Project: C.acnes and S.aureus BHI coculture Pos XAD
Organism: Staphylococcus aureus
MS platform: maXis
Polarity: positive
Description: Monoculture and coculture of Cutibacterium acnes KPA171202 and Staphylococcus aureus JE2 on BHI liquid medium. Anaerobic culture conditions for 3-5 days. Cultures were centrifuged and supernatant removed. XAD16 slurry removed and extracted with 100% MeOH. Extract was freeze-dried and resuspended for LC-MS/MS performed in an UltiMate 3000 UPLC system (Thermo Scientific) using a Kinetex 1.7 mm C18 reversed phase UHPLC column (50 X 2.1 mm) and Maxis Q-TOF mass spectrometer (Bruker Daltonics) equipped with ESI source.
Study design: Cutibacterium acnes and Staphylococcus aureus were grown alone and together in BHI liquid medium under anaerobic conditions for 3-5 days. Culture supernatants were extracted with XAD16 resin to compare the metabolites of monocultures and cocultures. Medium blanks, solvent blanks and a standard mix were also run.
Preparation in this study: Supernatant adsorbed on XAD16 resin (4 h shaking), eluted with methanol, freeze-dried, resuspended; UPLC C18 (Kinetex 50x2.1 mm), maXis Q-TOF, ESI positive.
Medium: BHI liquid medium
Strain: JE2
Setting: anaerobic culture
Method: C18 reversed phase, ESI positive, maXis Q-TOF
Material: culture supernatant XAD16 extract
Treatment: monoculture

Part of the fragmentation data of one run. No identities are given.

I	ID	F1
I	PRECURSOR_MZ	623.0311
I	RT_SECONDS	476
M/Z	I(rel)
204.9737	0.037
229.1527	0.039
289.9373	0.051
290.9242	0.046
329.9605	0.038
331.9530	0.095
351.9584	0.097
353.9556	0.052
393.9694	0.181
395.9641	0.063
413.9737	0.144
415.9733	0.109
455.9876	0.203
457.9773	0.054
475.9912	0.190
477.9908	0.361
478.9787	0.053
540.0054	0.995
541.0059	0.102
558.0154	0.268
559.0220	0.070
623.0314	1.000

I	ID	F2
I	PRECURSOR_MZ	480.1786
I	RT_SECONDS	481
M/Z	I(rel)
107.0501	0.048
138.0450	0.071
170.0568	0.053
199.0871	0.067
207.1120	0.169
229.1031	0.058
235.1354	0.051
243.0180	0.046
251.1026	0.054
251.1326	0.121
269.0919	0.059
269.1278	0.131
270.0386	0.124
288.1264	0.068
298.1485	0.056
313.1028	0.048
366.1639	0.051
367.0915	1.000
368.1004	0.182
369.1031	0.055
434.1615	0.059
480.1727	0.312

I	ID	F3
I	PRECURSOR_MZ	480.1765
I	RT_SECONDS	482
M/Z	I(rel)
101.0695	0.048
136.0707	0.047
161.1268	0.045
166.0662	0.058
173.1315	0.052
179.1178	0.050
183.1465	0.059
207.1138	0.210
220.1009	0.058
227.0985	0.047
231.1092	0.047
237.0495	0.047
244.1341	0.060
251.1271	0.070
270.0383	0.175
277.1160	0.073
357.1393	0.071
367.0939	1.000
368.0908	0.069
369.0939	0.061
434.1984	0.054
480.1758	0.351

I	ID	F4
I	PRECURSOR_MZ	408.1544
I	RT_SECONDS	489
M/Z	I(rel)
112.0499	0.027
120.0812	0.120
131.0635	0.032
132.0808	0.075
136.0832	0.032
142.0628	0.029
143.0899	0.028
144.0844	0.026
148.0557	0.053
169.0768	0.029
170.0578	1.000
170.0871	0.036
171.0155	0.042
171.0607	0.166
185.0641	0.029
197.0906	0.026
213.0900	0.031
215.0777	0.066
231.0771	0.032
338.1390	0.028
348.1719	0.034
363.1643	0.025

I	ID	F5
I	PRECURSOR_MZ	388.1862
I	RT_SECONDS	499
M/Z	I(rel)
120.0816	0.116
130.0666	0.180
133.0586	0.057
144.0828	0.144
156.0771	0.052
159.0830	0.060
167.0388	0.059
182.0642	0.053
183.0905	0.404
184.0736	1.000
185.0750	0.163
185.1035	0.078
186.0779	0.050
194.0591	0.067
213.1005	0.093
226.1264	0.061
229.0941	0.382
229.1349	0.057
230.0970	0.124
231.1112	0.089
239.1033	0.055
257.0946	0.075

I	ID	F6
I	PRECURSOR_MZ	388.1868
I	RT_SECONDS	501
M/Z	I(rel)
130.0629	0.225
144.0794	0.108
146.0577	0.038
156.0832	0.082
168.0826	0.101
171.0105	0.097
179.1095	0.042
183.0899	0.231
184.0751	1.000
185.0796	0.040
186.0855	0.045
194.0575	0.072
211.0771	0.046
213.1044	0.046
223.0520	0.038
229.0940	0.600
230.0980	0.116
325.1443	0.047
325.1853	0.038
344.1704	0.035
371.1634	0.036
381.0448	0.036

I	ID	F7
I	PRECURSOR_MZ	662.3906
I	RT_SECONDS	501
M/Z	I(rel)
128.0687	0.088
136.0586	0.173
174.0343	0.084
176.1433	0.321
183.1480	0.131
195.1115	0.093
211.1511	0.138
212.1029	0.084
229.1518	0.256
231.0968	0.079
237.1315	0.076
245.1132	0.135
251.1293	0.111
263.1350	0.586
264.1459	0.147
303.2083	0.163
304.1468	0.083
316.1321	0.084
360.1872	1.000
361.2027	0.275
381.1998	0.087
489.2234	0.095

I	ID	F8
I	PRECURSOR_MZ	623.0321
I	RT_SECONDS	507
M/Z	I(rel)
229.1514	0.052
284.1280	0.053
287.9457	0.045
289.9425	0.060
329.9616	0.042
331.9548	0.058
351.9589	0.074
353.9554	0.051
373.9616	0.061
393.9709	0.159
413.9778	0.113
415.9696	0.089
455.9871	0.160
457.9882	0.053
475.9923	0.220
477.9901	0.285
540.0048	1.000
541.0092	0.093
558.0166	0.341
559.0199	0.042
621.4230	0.045
623.0311	0.961

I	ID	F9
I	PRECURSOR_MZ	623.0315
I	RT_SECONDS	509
M/Z	I(rel)
204.9711	0.056
245.9371	0.069
289.9416	0.073
291.9379	0.054
331.9516	0.120
351.9616	0.112
352.9433	0.048
353.9553	0.052
391.9758	0.067
393.9709	0.210
413.9742	0.138
415.9719	0.110
455.9869	0.200
457.9766	0.077
475.9933	0.226
477.9877	0.394
478.9919	0.085
540.0054	1.000
541.0087	0.164
558.0182	0.399
559.0170	0.064
623.0311	0.927

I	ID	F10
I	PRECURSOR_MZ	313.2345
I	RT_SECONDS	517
M/Z	I(rel)
104.0466	0.032
149.0185	0.057
149.0946	0.065
152.0689	0.040
154.1219	0.038
167.0585	0.204
168.0638	0.045
181.0756	0.064
182.1113	0.032
185.0703	1.000
186.0768	0.062
194.0678	0.051
195.1799	0.032
201.0966	0.040
213.0638	0.449
225.1193	0.035
248.1172	0.227
249.1086	0.034
266.0807	0.033
266.1279	0.738
267.1307	0.141
313.2374	0.088

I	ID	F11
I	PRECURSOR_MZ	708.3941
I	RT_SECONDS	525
M/Z	I(rel)
130.0503	0.054
147.0744	0.239
169.1292	0.034
197.1283	0.038
213.1602	0.034
227.0982	0.060
229.1573	0.030
230.1539	0.040
233.0701	0.042
241.1484	0.087
244.0909	0.035
244.1270	1.000
245.1320	0.141
269.1507	0.057
366.2024	0.123
367.2009	0.048
369.1854	0.037
437.2711	0.041
438.1925	0.032
440.2452	0.037
545.2565	0.031
705.3347	0.043

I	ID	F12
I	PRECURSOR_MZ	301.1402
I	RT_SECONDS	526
M/Z	I(rel)
109.1010	0.050
110.0117	0.051
130.0661	0.049
132.0639	0.039
135.1207	0.040
137.0026	0.053
152.9986	0.079
155.0175	0.178
171.0125	1.000
172.0067	0.050
173.0148	0.056
201.0666	0.042
203.0866	0.046
219.0819	0.062
221.1066	0.062
237.0952	0.264
256.1028	0.042
257.1905	0.042
301.1384	0.047

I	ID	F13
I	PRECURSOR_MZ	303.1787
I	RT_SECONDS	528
M/Z	I(rel)
115.0541	0.045
121.0094	0.069
137.0075	0.062
139.0009	0.047
139.0281	0.045
155.0169	0.291
156.0137	0.055
156.9947	0.071
161.0841	0.045
170.9838	0.072
171.0135	1.000
172.0109	0.168
173.0111	0.084
187.0853	0.091
192.0090	0.062
201.1010	0.054
221.1021	0.122
230.0794	0.062
237.0953	0.181
239.0904	0.048
250.9532	0.045
256.1900	0.052

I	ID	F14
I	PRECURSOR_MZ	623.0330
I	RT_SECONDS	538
M/Z	I(rel)
204.9702	0.051
269.9371	0.061
287.9443	0.058
289.9419	0.082
329.9565	0.049
331.9498	0.069
349.9651	0.050
351.9601	0.125
393.9705	0.200
395.9628	0.051
413.9750	0.140
414.9712	0.055
415.9702	0.138
455.9887	0.167
457.9800	0.056
475.9962	0.208
477.9905	0.303
478.9907	0.051
540.0065	0.994
541.0051	0.131
558.0153	0.297
623.0323	1.000

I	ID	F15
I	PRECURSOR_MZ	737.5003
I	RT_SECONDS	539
M/Z	I(rel)
132.0738	0.020
133.0824	0.019
143.0386	0.019
173.0526	0.019
183.1501	0.029
213.1088	0.029
229.1508	0.047
243.1530	0.019
244.1299	0.039
275.1504	0.018
370.1711	0.020
386.1873	0.021
415.1700	0.021
417.1624	0.019
424.2027	0.018
437.1811	0.042
437.2102	0.031
448.0764	0.019
608.2676	0.022
735.3195	0.030
735.4070	0.018
737.5043	1.000

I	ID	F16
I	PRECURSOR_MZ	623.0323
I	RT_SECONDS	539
M/Z	I(rel)
287.9451	0.058
289.9443	0.068
329.9548	0.052
331.9542	0.129
333.9489	0.046
351.9559	0.067
352.9474	0.045
353.9576	0.057
371.9630	0.054
393.9695	0.270
395.9684	0.057
413.9771	0.160
415.9743	0.115
455.9868	0.191
457.9785	0.048
475.9921	0.218
477.9900	0.403
540.0051	0.838
541.0024	0.100
558.0192	0.268
559.0195	0.046
623.0334	1.000

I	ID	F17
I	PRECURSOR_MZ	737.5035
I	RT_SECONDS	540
M/Z	I(rel)
120.0779	0.025
129.0674	0.016
133.0798	0.023
219.1019	0.015
229.1542	0.061
234.1817	0.017
242.8482	0.015
244.1305	0.038
247.1280	0.019
265.1241	0.014
288.1329	0.015
299.2060	0.018
331.1590	0.023
341.1912	0.016
375.1445	0.018
383.1443	0.019
411.1375	0.016
437.1831	0.025
461.2859	0.014
516.2106	0.017
735.3339	0.015
737.5020	1.000

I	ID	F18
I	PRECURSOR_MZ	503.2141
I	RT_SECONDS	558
M/Z	I(rel)
130.0631	0.055
136.0506	0.069
146.0581	0.044
156.0707	0.042
174.9775	0.037
183.0892	0.172
184.0742	0.662
185.0767	0.084
188.0710	0.093
193.1188	0.034
229.0963	1.000
230.0966	0.135
231.1055	0.047
255.1461	0.041
257.0925	0.086
265.1307	0.041
283.1431	0.034
314.1483	0.035
461.2703	0.073
485.3148	0.038
500.2754	0.032
501.3389	0.034

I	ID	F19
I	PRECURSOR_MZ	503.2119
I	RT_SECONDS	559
M/Z	I(rel)
118.0674	0.027
130.0656	0.066
142.0633	0.026
146.0522	0.036
159.0898	0.034
183.0893	0.156
184.0724	0.524
185.0800	0.049
185.1090	0.027
188.0685	0.115
199.1024	0.027
202.1020	0.023
211.0999	0.037
229.0579	0.031
229.0953	1.000
230.0971	0.095
231.1090	0.031
255.1423	0.025
257.0894	0.063
386.1194	0.023
461.2729	0.026
501.3488	0.035

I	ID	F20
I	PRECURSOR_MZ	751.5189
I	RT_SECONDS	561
M/Z	I(rel)
121.1051	0.006
133.0872	0.010
161.0855	0.006
167.1199	0.011
221.1381	0.006
244.1181	0.012
245.1189	0.008
246.1006	0.008
264.1414	0.006
273.1325	0.006
294.1323	0.007
320.1757	0.006
342.1962	0.009
364.1972	0.010
369.0709	0.006
383.1890	0.006
498.2260	0.006
528.2570	0.007
624.2520	0.007
709.3657	0.008
748.3854	0.007
751.5188	1.000

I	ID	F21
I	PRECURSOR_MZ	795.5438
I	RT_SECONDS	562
M/Z	I(rel)
166.0877	0.026
177.1053	0.042
197.0860	0.022
230.1090	0.027
244.1296	0.044
274.2011	0.023
307.7996	0.020
318.1250	0.026
360.0954	0.021
360.1911	0.021
364.1870	0.024
365.2013	0.025
383.2013	0.029
389.1290	0.030
390.1108	0.028
479.2448	0.023
569.2565	0.022
605.1622	0.020
624.3587	0.021
646.3787	0.020
792.5928	0.025
795.5434	1.000

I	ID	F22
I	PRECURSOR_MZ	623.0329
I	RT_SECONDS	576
M/Z	I(rel)
289.9420	0.066
291.9376	0.046
311.2503	0.039
331.9508	0.122
351.9573	0.093
353.9544	0.055
373.9620	0.049
393.9693	0.225
413.9740	0.155
415.9719	0.127
455.9848	0.166
457.9868	0.048
475.9913	0.244
477.9891	0.352
478.9910	0.076
540.0051	0.921
541.0084	0.115
558.0168	0.277
559.0174	0.054
619.4396	0.138
620.4434	0.148
623.0317	1.000

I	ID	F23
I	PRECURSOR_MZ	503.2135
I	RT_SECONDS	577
M/Z	I(rel)
118.0616	0.024
130.0615	0.069
144.0825	0.020
146.0576	0.032
148.0583	0.029
156.0802	0.050
159.0899	0.020
183.0897	0.205
184.0744	0.607
185.0794	0.075
188.0704	0.082
194.0614	0.021
199.1056	0.038
211.0800	0.025
229.0963	1.000
230.0992	0.113
255.1498	0.043
257.0915	0.059
265.1281	0.019
283.1461	0.025
293.1255	0.037
501.3711	0.029

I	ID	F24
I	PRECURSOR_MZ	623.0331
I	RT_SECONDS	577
M/Z	I(rel)
125.9898	0.078
287.9454	0.056
289.9440	0.089
291.9315	0.045
329.9591	0.056
331.9535	0.111
351.9603	0.054
393.9714	0.210
413.9750	0.139
415.9695	0.154
455.9844	0.201
457.9851	0.076
475.9917	0.186
477.9895	0.348
478.9855	0.059
540.0056	0.986
541.0123	0.118
558.0175	0.353
619.4441	0.122
620.4425	0.142
621.4460	0.052
623.0321	1.000

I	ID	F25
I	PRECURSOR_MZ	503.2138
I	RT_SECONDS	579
M/Z	I(rel)
130.0630	0.094
146.0575	0.028
156.0807	0.032
159.0886	0.025
183.0892	0.198
184.0744	0.513
185.0762	0.056
188.0709	0.109
199.1080	0.023
209.0544	0.024
211.0856	0.034
229.0956	1.000
230.1004	0.104
247.1301	0.024
257.0907	0.056
265.1289	0.023
283.1446	0.029
293.1343	0.022
311.1366	0.029
461.2667	0.020
485.3112	0.024
501.3781	0.047

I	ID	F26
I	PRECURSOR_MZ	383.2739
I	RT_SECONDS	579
M/Z	I(rel)
112.0728	0.092
126.0909	0.054
177.0417	0.064
180.1049	0.083
206.1178	0.086
208.1067	0.061
213.0910	0.051
225.1537	0.068
229.0565	0.055
234.1123	0.194
235.1105	0.067
236.1248	0.066
261.1566	0.067
265.1595	0.122
279.1614	0.070
291.1711	0.281
292.1720	0.061
308.2369	0.062
336.2231	0.393
337.2289	0.102
381.2828	0.414
383.2764	1.000

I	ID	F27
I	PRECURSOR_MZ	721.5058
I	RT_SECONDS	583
M/Z	I(rel)
103.1300	0.005
133.0847	0.013
203.0701	0.006
228.0830	0.006
229.1533	0.009
271.1612	0.005
329.2182	0.006
379.1654	0.006
406.1595	0.005
430.1598	0.005
437.1954	0.008
458.1583	0.005
676.3137	0.006
718.4255	0.013
719.2678	0.006
719.4009	0.008
721.5078	1.000

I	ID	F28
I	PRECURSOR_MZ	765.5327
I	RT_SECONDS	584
M/Z	I(rel)
97.1030	0.017
118.0819	0.017
132.1016	0.020
175.0094	0.013
178.9450	0.014
184.0752	0.013
227.1231	0.013
229.1477	0.017
230.1600	0.023
245.1861	0.016
263.0543	0.012
437.1938	0.030
438.1727	0.018
532.2665	0.016
763.3011	0.030
763.4024	0.021
765.5347	1.000

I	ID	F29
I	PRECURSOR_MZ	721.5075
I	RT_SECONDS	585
M/Z	I(rel)
132.0982	0.006
179.1107	0.007
229.1559	0.012
230.1149	0.010
237.1236	0.005
249.1761	0.005
255.0603	0.005
261.1394	0.006
267.1328	0.005
296.1184	0.005
320.1794	0.007
338.1225	0.005
350.0990	0.006
356.1457	0.005
369.1776	0.006
517.1984	0.006
718.4218	0.006
719.4041	0.007
721.5072	1.000

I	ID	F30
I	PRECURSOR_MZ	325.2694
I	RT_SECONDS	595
M/Z	I(rel)
132.0093	0.041
135.1134	0.034
136.8854	0.032
144.0796	0.029
167.0562	0.065
182.1190	0.048
185.0679	0.300
197.1322	0.029
209.1137	0.045
213.0651	0.062
238.0218	0.031
244.1412	0.033
260.1495	0.045
268.0884	0.030
278.1509	0.044
279.1098	0.036
280.1195	0.029
284.3018	0.035
295.1956	0.081
310.3152	0.029
323.1932	0.107
325.2706	1.000
